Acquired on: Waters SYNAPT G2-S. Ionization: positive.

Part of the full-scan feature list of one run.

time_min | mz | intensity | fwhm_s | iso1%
8.93 | 131.924 | 1.8e2 | 9 | -
8.94 | 223.091 | 4.0e2 | 5 | -
8.94 | 159.112 | 3.1e2 | 17 | -
8.94 | 265.141 | 2.3e2 | 15 | -
8.95 | 239.122 | 4.9e2 | 13 | -
8.95 | 90.500 | 2.8e2 | 11 | -
8.97 | 387.241 | 4.5e2 | 7 | -
8.97 | 155.065 | 3.7e2 | 14 | -
8.97 | 170.092 | 3.3e2 | 9 | -
8.97 | 255.154 | 3.1e2 | 11 | -
8.97 | 183.095 | 2.7e2 | 8 | -
8.98 | 111.038 | 2.9e2 | 15 | -
8.98 | 118.080 | 2.8e2 | 11 | -
8.98 | 255.117 | 2.2e2 | 11 | -
8.98 | 107.078 | 2.0e2 | 5 | -
8.99 | 179.101 | 4.7e2 | 8 | -
8.99 | 252.020 | 4.6e2 | 6 | -
8.99 | 269.098 | 3.5e2 | 16 | -
8.99 | 114.962 | 2.8e2 | 5 | -
8.99 | 159.075 | 2.5e2 | 8 | -
9.01 | 230.887 | 7.0e2 | 10 | -
9.01 | 74.089 | 3.9e2 | 7 | -
9.01 | 142.959 | 3.3e2 | 6 | -
9.01 | 234.985 | 3.0e2 | 6 | -
9.01 | 232.888 | 2.2e2 | 8 | -
9.03 | 111.962 | 3.3e2 | 53 | -
9.04 | 143.975 | 3.2e2 | 22 | -
9.04 | 227.087 | 2.1e2 | 7 | -
9.06 | 105.063 | 3.2e2 | 22 | -
9.06 | 133.060 | 2.7e2 | 7 | -
9.06 | 253.139 | 2.1e2 | 6 | -
9.06 | 81.063 | 2.0e2 | 6 | -
9.06 | 195.908 | 1.9e2 | 6 | -
9.07 | 366.142 | 3.4e2 | 6 | -
9.09 | 156.037 | 5.8e2 | 8 | -
9.09 | 321.096 | 2.7e2 | 7 | -
9.09 | 236.161 | 7.1e2 | 7 | -
9.09 | 199.176 | 4.2e2 | 5 | -
9.09 | 471.229 | 3.3e2 | 15 | -
9.09 | 163.070 | 2.3e2 | 7 | -
9.09 | 209.111 | 2.3e2 | 7 | -
9.09 | 171.097 | 2.0e2 | 6 | -
9.12 | 329.195 | 4.4e2 | 7 | -
9.12 | 223.128 | 2.4e2 | 5 | -
9.14 | 194.114 | 7.1e2 | 6 | -
9.14 | 144.133 | 5.8e2 | 3 | -
9.14 | 179.059 | 4.9e2 | 16 | -
9.15 | 269.134 | 4.7e2 | 6 | -
9.15 | 126.954 | 3.0e2 | 2 | -
9.15 | 301.073 | 2.7e2 | 11 | -
9.15 | 225.106 | 5.9e2 | 4 | -
9.15 | 100.504 | 4.1e2 | 6 | -
9.15 | 135.111 | 2.1e2 | 3 | -
9.15 | 140.063 | 2.1e2 | 6 | -
9.15 | 165.086 | 1.7e2 | 4 | -
9.15 | 116.970 | 4.7e2 | 3 | -
9.15 | 247.093 | 4.6e2 | 2 | -
9.15 | 211.061 | 3.3e2 | 6 | -
9.15 | 944.385 | 2.8e2 | 5 | -
9.16 | 118.080 | 4.3e2 | 2 | -
9.16 | 125.090 | 4.0e2 | 6 | -
9.16 | 189.086 | 3.4e2 | 12 | -
9.16 | 573.228 | 5.7e2 | 5 | -
9.17 | 183.109 | 3.3e2 | 3 | -
9.17 | 145.029 | 3.1e2 | 14 | -
9.17 | 172.129 | 2.6e2 | 26 | -
9.17 | 115.974 | 1.8e2 | 3 | -
9.18 | 254.170 | 4.7e2 | 5 | -
9.18 | 112.960 | 2.8e2 | 4 | -
9.18 | 101.958 | 1.8e2 | 7 | -
9.19 | 146.974 | 6.1e2 | 5 | -
9.19 | 359.208 | 5.4e2 | 6 | -
9.19 | 174.123 | 2.8e2 | 25 | -
9.19 | 92.960 | 2.0e2 | 7 | -
9.21 | 172.990 | 4.5e2 | 6 | -
9.21 | 117.953 | 2.5e2 | 5 | -
9.21 | 247.167 | 2.4e2 | 4 | -
9.21 | 207.092 | 2.1e2 | 6 | -
9.23 | 163.034 | 6.1e2 | 6 | -
9.23 | 415.240 | 5.7e2 | 10 | -
9.23 | 442.345 | 5.6e2 | 8 | -
9.23 | 142.960 | 4.2e2 | 14 | -
9.23 | 119.079 | 2.9e2 | 20 | -
9.24 | 301.199 | 4.6e2 | 7 | -
9.24 | 126.965 | 4.1e2 | 19 | -
9.24 | 425.319 | 3.8e2 | 5 | -
9.24 | 447.298 | 3.2e2 | 9 | -
9.26 | 124.081 | 4.6e2 | 22 | -
9.26 | 155.065 | 4.0e2 | 19 | -
9.26 | 175.070 | 3.1e2 | 12 | -
9.26 | 181.118 | 2.3e2 | 7 | -
9.26 | 301.072 | 1.8e2 | 10 | -
9.27 | 309.209 | 6.9e2 | 8 | -
9.27 | 233.073 | 5.5e2 | 6 | -
9.27 | 147.111 | 3.5e2 | 9 | -
9.27 | 223.128 | 2.5e2 | 7 | -
9.27 | 239.125 | 1.8e2 | 8 | -
9.29 | 133.095 | 3.6e2 | 12 | -
9.29 | 367.141 | 2.6e2 | 6 | -
9.29 | 195.117 | 2.6e2 | 10 | -
9.29 | 267.158 | 2.2e2 | 7 | -
9.29 | 126.953 | 1.8e2 | 12 | -
9.30 | 143.977 | 2.7e2 | 12 | -
9.30 | 409.097 | 2.5e2 | 6 | -
9.30 | 159.111 | 1.5e2 | 8 | -
9.34 | 236.168 | 5.0e2 | 6 | -
9.34 | 170.092 | 3.4e2 | 12 | -
9.34 | 97.985 | 2.9e2 | 7 | -
9.34 | 135.111 | 3.2e2 | 8 | -
9.36 | 233.077 | 6.2e2 | 16 | -
9.36 | 291.158 | 3.6e2 | 6 | -
9.36 | 91.047 | 3.5e2 | 12 | -
9.36 | 89.932 | 2.3e2 | 9 | -
9.36 | 219.050 | 2.2e2 | 20 | -
9.36 | 247.167 | 1.6e2 | 9 | -
9.36 | 280.096 | 6.8e2 | 7 | -
9.36 | 257.171 | 6.5e2 | 4 | -
9.36 | 315.180 | 4.8e2 | 27 | -
9.36 | 387.203 | 3.3e2 | 8 | -
9.36 | 263.162 | 2.7e2 | 10 | -
9.36 | 102.948 | 2.5e2 | 17 | -
9.36 | 235.165 | 2.5e2 | 11 | -
9.37 | 101.053 | 4.5e2 | 8 | -
9.37 | 149.127 | 3.5e2 | 13 | -
9.37 | 121.095 | 3.3e2 | 20 | -
9.40 | 114.960 | 3.4e2 | 23 | -
9.41 | 229.118 | 4.6e2 | 6 | -
9.41 | 195.133 | 3.7e2 | 16 | -
9.41 | 111.962 | 3.6e2 | 66 | -
9.41 | 279.157 | 2.8e2 | 13 | -
9.41 | 174.145 | 1.8e2 | 7 | -
9.43 | 118.058 | 5.9e2 | 20 | -
9.43 | 220.203 | 3.4e2 | 16 | -
9.47 | 145.095 | 3.1e2 | 19 | -
9.47 | 183.108 | 2.4e2 | 14 | -
9.47 | 267.193 | 2.1e2 | 11 | -
9.47 | 171.094 | 1.9e2 | 19 | -
9.49 | 105.063 | 4.2e2 | 12 | -
9.49 | 191.102 | 3.6e2 | 19 | -
9.49 | 147.074 | 2.2e2 | 16 | -
9.51 | 196.048 | 7.2e2 | 8 | -
9.51 | 213.107 | 5.6e2 | 29 | -
9.51 | 269.138 | 2.7e2 | 23 | -
9.56 | 199.176 | 5.3e2 | 14 | -
9.56 | 323.083 | 4.2e2 | 9 | -
9.56 | 235.129 | 2.4e2 | 14 | -
9.56 | 125.090 | 2.3e2 | 25 | -
9.58 | 233.117 | 3.1e2 | 14 | -
9.58 | 413.274 | 2.6e2 | 15 | -
9.58 | 239.158 | 2.2e2 | 6 | -
9.58 | 206.187 | 1.9e2 | 9 | -
9.60 | 263.114 | 4.5e2 | 13 | -
9.60 | 100.503 | 3.8e2 | 11 | -
9.60 | 366.253 | 3.1e2 | 4 | -
9.60 | 88.995 | 2.6e2 | 15 | -
9.60 | 399.203 | 2.4e2 | 12 | -
9.60 | 183.092 | 1.8e2 | 9 | -
9.62 | 181.060 | 7.0e2 | 7 | -
9.62 | 357.306 | 3.8e2 | 17 | -
9.62 | 189.085 | 2.1e2 | 10 | -
9.62 | 207.170 | 1.9e2 | 15 | -
9.63 | 207.041 | 5.3e2 | 5 | -
9.63 | 185.110 | 3.2e2 | 58 | -
9.63 | 205.119 | 2.9e2 | 12 | -
9.63 | 109.962 | 2.7e2 | 11 | -
9.63 | 219.052 | 1.9e2 | 13 | -
9.65 | 227.124 | 5.9e2 | 11 | -
9.65 | 469.173 | 5.7e2 | 8 | -
9.65 | 453.198 | 5.4e2 | 7 | -
9.65 | 731.295 | 5.2e2 | 11 | -
9.65 | 133.079 | 2.3e2 | 7 | -
9.65 | 321.144 | 2.0e2 | 15 | -
9.65 | 377.171 | 1.6e2 | 11 | -
9.65 | 81.063 | 1.6e2 | 23 | -
9.68 | 309.209 | 5.6e2 | 19 | -
9.68 | 299.126 | 4.3e2 | 7 | -
9.68 | 500.392 | 4.0e2 | 7 | -
9.68 | 483.166 | 3.9e2 | 13 | -
9.68 | 155.102 | 3.2e2 | 7 | -
9.68 | 112.960 | 2.9e2 | 38 | -
9.68 | 279.158 | 2.7e2 | 25 | -
9.68 | 109.093 | 2.6e2 | 20 | -
9.69 | 149.020 | 2.8e2 | 13 | -
9.69 | 163.107 | 2.2e2 | 11 | -
9.69 | 173.094 | 1.8e2 | 11 | -
9.71 | 234.219 | 2.7e2 | 10 | -
9.74 | 507.272 | 6.7e2 | 6 | -
9.74 | 107.078 | 3.6e2 | 9 | -
9.74 | 111.038 | 3.4e2 | 7 | -
9.74 | 131.057 | 2.6e2 | 13 | -
9.74 | 315.158 | 2.6e2 | 10 | -
9.74 | 174.123 | 2.6e2 | 14 | -
9.74 | 195.908 | 2.3e2 | 12 | -
9.74 | 177.088 | 1.7e2 | 11 | -
9.74 | 161.007 | 1.6e2 | 12 | -
9.77 | 95.079 | 5.3e2 | 12 | -
9.77 | 209.113 | 3.3e2 | 11 | -
9.77 | 179.102 | 3.2e2 | 75 | -
9.77 | 315.178 | 3.2e2 | 10 | -
9.77 | 217.121 | 1.5e2 | 11 | -
9.80 | 163.142 | 4.4e2 | 9 | -
9.80 | 253.140 | 4.0e2 | 6 | -
9.80 | 181.153 | 3.4e2 | 8 | -
9.80 | 207.132 | 2.8e2 | 15 | -
9.80 | 113.053 | 2.4e2 | 25 | -
9.80 | 162.096 | 1.8e2 | 12 | -
9.82 | 337.214 | 6.2e2 | 5 | -
9.82 | 241.176 | 4.4e2 | 10 | -
9.82 | 133.095 | 4.2e2 | 14 | -
9.82 | 207.136 | 3.2e2 | 12 | -
9.82 | 203.104 | 2.8e2 | 18 | -
9.82 | 171.095 | 2.6e2 | 11 | -
9.85 | 265.178 | 3.1e2 | 20 | -
9.85 | 213.105 | 2.8e2 | 9 | -
9.85 | 413.274 | 2.7e2 | 7 | -
9.85 | 229.065 | 2.6e2 | 14 | -
9.85 | 121.094 | 2.3e2 | 11 | -
9.88 | 701.221 | 6.1e2 | 8 | -
9.88 | 191.937 | 3.6e2 | 19 | -
9.88 | 145.029 | 3.4e2 | 23 | -
9.88 | 123.111 | 2.0e2 | 25 | -
9.90 | 209.111 | 7.3e2 | 9 | -
9.90 | 130.059 | 3.0e2 | 17 | -
9.90 | 172.128 | 2.8e2 | 29 | -
9.90 | 123.074 | 2.7e2 | 24 | -
9.90 | 92.959 | 2.6e2 | 17 | -
9.90 | 409.283 | 2.0e2 | 8 | -
9.90 | 271.151 | 1.8e2 | 13 | -
9.92 | 214.917 | 5.1e2 | 11 | -
9.92 | 155.065 | 4.4e2 | 13 | -
9.92 | 221.185 | 4.0e2 | 6 | -
9.92 | 231.173 | 4.0e2 | 10 | -
9.92 | 361.178 | 3.7e2 | 17 | -
9.92 | 291.195 | 2.8e2 | 9 | -
9.92 | 109.963 | 2.3e2 | 14 | -
9.92 | 173.127 | 2.3e2 | 33 | -
9.92 | 130.960 | 1.8e2 | 12 | -
9.95 | 267.195 | 6.7e2 | 8 | -
9.95 | 119.080 | 5.8e2 | 7 | -
9.95 | 315.181 | 4.4e2 | 13 | -
9.95 | 147.111 | 3.0e2 | 40 | -
9.95 | 240.021 | 3.0e2 | 11 | -
9.95 | 335.129 | 2.4e2 | 12 | -
9.95 | 233.151 | 2.3e2 | 17 | -
10.00 | 673.304 | 5.0e2 | 8 | -
10.00 | 345.207 | 4.5e2 | 24 | -
10.00 | 151.106 | 4.0e2 | 14 | -
10.00 | 127.973 | 3.1e2 | 41 | -
10.00 | 201.086 | 2.3e2 | 16 | -
10.00 | 425.200 | 2.2e2 | 15 | -
10.02 | 140.990 | 6.9e2 | 14 | -
10.02 | 137.036 | 6.2e2 | 14 | -
10.02 | 114.085 | 3.0e2 | 74 | -
10.02 | 129.064 | 1.9e2 | 16 | -
10.02 | 247.166 | 1.7e2 | 10 | -
10.05 | 341.199 | 4.5e2 | 16 | -
10.05 | 170.092 | 4.5e2 | 17 | -
10.05 | 558.437 | 3.5e2 | 7 | -
10.05 | 219.172 | 3.2e2 | 18 | -
10.05 | 429.251 | 3.2e2 | 8 | -
10.05 | 144.076 | 3.0e2 | 18 | -
10.05 | 118.080 | 2.3e2 | 15 | -
10.09 | 297.168 | 3.3e2 | 15 | -
10.09 | 217.119 | 2.9e2 | 6 | -
10.09 | 279.155 | 2.8e2 | 13 | -
10.09 | 307.136 | 2.7e2 | 13 | -
10.09 | 142.979 | 2.5e2 | 18 | -
10.09 | 279.233 | 1.9e2 | 10 | -
10.12 | 507.271 | 6.3e2 | 6 | -
10.12 | 291.157 | 4.8e2 | 9 | -
10.12 | 263.160 | 4.2e2 | 46 | -
10.12 | 189.160 | 4.0e2 | 13 | -
10.12 | 161.128 | 3.8e2 | 27 | -
10.12 | 140.985 | 3.5e2 | 21 | -
10.12 | 257.137 | 2.4e2 | 19 | -
10.12 | 495.214 | 2.3e2 | 13 | -
10.12 | 201.124 | 1.9e2 | 8 | -
10.13 | 123.110 | 5.5e2 | 18 | -
10.13 | 253.140 | 4.8e2 | 10 | -
10.13 | 174.123 | 4.3e2 | 9 | -
10.13 | 192.141 | 4.2e2 | 13 | -
10.13 | 265.176 | 3.8e2 | 9 | -
10.13 | 301.075 | 3.0e2 | 14 | -
10.13 | 135.075 | 3.0e2 | 18 | -
10.13 | 295.130 | 2.8e2 | 11 | -
10.15 | 137.090 | 5.1e2 | 7 | -
10.15 | 153.122 | 3.0e2 | 10 | -
10.19 | 194.114 | 6.6e2 | 27 | -
10.19 | 192.155 | 6.2e2 | 73 | -
10.19 | 195.117 | 4.4e2 | 44 | -
10.19 | 329.290 | 4.0e2 | 47 | -
10.19 | 187.108 | 3.2e2 | 19 | -
10.19 | 351.254 | 2.9e2 | 25 | -
10.19 | 207.171 | 2.6e2 | 30 | -
10.19 | 277.140 | 2.6e2 | 7 | -
10.20 | 453.245 | 5.5e2 | 10 | -
10.20 | 153.085 | 2.7e2 | 27 | -
10.20 | 114.959 | 2.5e2 | 29 | -
10.20 | 309.185 | 1.9e2 | 10 | -
10.20 | 91.022 | 1.7e2 | 17 | -
10.21 | 218.152 | 5.7e2 | 24 | -
10.21 | 343.212 | 5.6e2 | 8 | -
10.21 | 284.236 | 5.5e2 | 35 | -
10.21 | 221.150 | 4.2e2 | 59 | -
10.21 | 337.237 | 3.9e2 | 15 | -
10.21 | 414.148 | 3.5e2 | 42 | -
10.21 | 361.182 | 3.2e2 | 8 | -
10.21 | 145.949 | 2.9e2 | 10 | -
10.21 | 125.090 | 2.5e2 | 13 | -
10.23 | 281.172 | 3.4e2 | 15 | -
10.23 | 293.174 | 3.1e2 | 8 | -
10.23 | 397.275 | 2.9e2 | 24 | -
10.23 | 270.102 | 2.4e2 | 19 | -
10.23 | 94.959 | 2.2e2 | 22 | -
10.25 | 341.123 | 6.0e2 | 7 | -
10.25 | 297.169 | 4.9e2 | 17 | -
10.25 | 280.098 | 4.3e2 | 34 | -
10.25 | 323.186 | 3.6e2 | 5 | -
10.25 | 102.007 | 2.3e2 | 7 | -
10.25 | 181.156 | 2.2e2 | 10 | -
10.25 | 221.112 | 2.1e2 | 7 | -
10.27 | 311.147 | 4.8e2 | 12 | -
10.27 | 243.082 | 4.8e2 | 17 | -
10.27 | 179.139 | 3.4e2 | 87 | -
10.27 | 112.961 | 3.2e2 | 36 | -
10.27 | 81.063 | 3.1e2 | 12 | -
10.27 | 279.157 | 2.6e2 | 12 | -
10.29 | 381.258 | 5.6e2 | 12 | -
10.29 | 177.050 | 4.6e2 | 8 | -
10.29 | 171.096 | 3.2e2 | 23 | -
10.29 | 217.159 | 2.8e2 | 20 | -
10.32 | 217.101 | 6.2e2 | 14 | -
10.32 | 133.095 | 5.5e2 | 46 | -
10.32 | 232.888 | 5.1e2 | 24 | -
10.32 | 200.143 | 5.1e2 | 54 | -
10.32 | 351.124 | 2.8e2 | 12 | -
10.32 | 157.095 | 2.5e2 | 16 | -
10.32 | 205.120 | 1.9e2 | 14 | -
10.35 | 307.132 | 6.8e2 | 18 | -
10.35 | 161.092 | 5.6e2 | 15 | -
10.35 | 280.095 | 5.4e2 | 11 | -
10.35 | 151.107 | 3.7e2 | 29 | -
10.35 | 311.165 | 3.2e2 | 40 | -
10.35 | 213.107 | 3.0e2 | 14 | -
10.35 | 439.220 | 3.0e2 | 14 | -
10.41 | 449.166 | 5.0e2 | 23 | -
10.41 | 354.289 | 3.9e2 | 13 | -
10.41 | 113.053 | 3.2e2 | 14 | -
10.41 | 251.183 | 2.7e2 | 17 | -
10.41 | 355.195 | 2.4e2 | 12 | -
10.41 | 423.236 | 2.2e2 | 14 | -
10.41 | 399.254 | 2.1e2 | 16 | -
10.44 | 231.172 | 5.0e2 | 15 | -
10.44 | 205.156 | 4.1e2 | 14 | -
10.44 | 317.136 | 3.9e2 | 17 | -
10.44 | 167.138 | 2.4e2 | 16 | -
10.44 | 277.143 | 1.7e2 | 11 | -
10.47 | 237.182 | 4.9e2 | 31 | -
10.47 | 453.160 | 4.3e2 | 27 | -
10.47 | 265.179 | 3.8e2 | 20 | -
10.47 | 161.127 | 3.6e2 | 31 | -
10.50 | 451.166 | 7.3e2 | 37 | -
10.50 | 269.176 | 6.7e2 | 16 | -
10.50 | 207.132 | 3.9e2 | 16 | -
10.50 | 305.212 | 2.9e2 | 55 | -
10.50 | 323.165 | 2.2e2 | 18 | -
10.52 | 303.159 | 4.5e2 | 16 | -
10.52 | 271.190 | 4.2e2 | 8 | -
10.52 | 177.108 | 3.1e2 | 23 | -
10.52 | 413.272 | 3.0e2 | 24 | -
10.52 | 167.983 | 2.8e2 | 10 | -
10.54 | 179.081 | 3.5e2 | 7 | -
10.54 | 291.157 | 3.2e2 | 12 | -
10.54 | 330.291 | 3.2e2 | 6 | -
10.55 | 392.163 | 5.2e2 | 16 | -
10.55 | 223.167 | 4.4e2 | 8 | -
10.55 | 261.129 | 3.8e2 | 14 | -
10.55 | 115.972 | 3.1e2 | 70 | -
10.55 | 116.969 | 3.0e2 | 12 | -
10.55 | 111.962 | 2.9e2 | 10 | -
10.55 | 343.192 | 2.9e2 | 22 | -
10.55 | 147.111 | 2.8e2 | 32 | -
10.55 | 415.262 | 2.2e2 | 19 | -
10.58 | 413.148 | 7.0e2 | 38 | -
10.58 | 87.998 | 6.5e2 | 45 | -
10.58 | 265.178 | 5.0e2 | 21 | -
10.58 | 393.168 | 4.0e2 | 9 | -
10.58 | 611.265 | 3.3e2 | 16 | -
10.58 | 451.181 | 2.6e2 | 16 | -
10.58 | 88.995 | 2.2e2 | 14 | -
10.58 | 117.064 | 2.1e2 | 11 | -
10.63 | 229.140 | 6.6e2 | 20 | -
10.63 | 186.114 | 4.6e2 | 15 | -
10.63 | 325.274 | 4.1e2 | 9 | -
10.63 | 255.230 | 3.8e2 | 20 | -
10.63 | 140.063 | 3.0e2 | 9 | -
10.63 | 227.124 | 2.3e2 | 15 | -
10.67 | 372.317 | 6.5e2 | 17 | -
10.67 | 408.136 | 5.8e2 | 21 | -
10.67 | 345.207 | 5.5e2 | 38 | -
